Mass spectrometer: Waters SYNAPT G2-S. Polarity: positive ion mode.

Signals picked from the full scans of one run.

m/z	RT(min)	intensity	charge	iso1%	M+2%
668.629	7.79	6.0e3	-	-	-
592.303	7.79	5.7e3	-	-	-
723.365	7.79	5.7e3	-	-	-
790.574	7.79	5.3e3	-	-	-
677.919	7.79	5.2e3	-	-	-
847.898	7.79	5.0e3	-	-	-
810.909	7.79	4.7e3	-	-	-
658.330	7.79	4.6e3	-	-	-
608.309	7.79	4.4e3	-	-	-
610.310	7.79	4.4e3	-	-	-
668.197	7.79	4.3e3	-	-	-
636.313	7.79	3.6e3	-	-	-
745.378	7.79	3.6e3	-	-	-
645.322	7.79	3.5e3	-	-	-
782.412	7.79	3.5e3	-	-	-
639.314	7.79	3.3e3	-	-	-
715.346	7.79	3.2e3	-	-	-
729.365	7.79	3.0e3	-	-	-
717.364	7.79	2.8e3	-	-	-
615.318	7.79	2.8e3	-	-	-
844.418	7.79	2.7e3	-	-	-
773.892	7.79	2.6e3	-	-	-
585.307	7.79	2.1e3	-	-	-
580.302	7.87	4.7e3	-	-	-
706.350	7.87	3.4e3	-	-	-
571.295	7.87	3.4e3	-	-	-
660.323	7.87	3.0e3	-	-	-
721.359	7.87	2.9e3	-	-	-
548.285	7.87	2.9e3	-	-	-
806.385	7.87	2.8e3	-	-	-
688.335	7.87	2.0e3	-	-	-
646.764	7.93	8.9e3	-	-	-
565.795	7.93	8.7e3	-	-	-
719.350	7.93	5.2e3	-	-	-
712.365	7.93	4.4e3	-	-	-
682.920	7.93	4.1e3	-	-	-
832.408	7.93	3.8e3	-	-	-
641.320	7.93	3.4e3	-	-	-
592.801	7.99	8.2e3	-	-	-
790.233	7.99	6.2e3	-	-	-
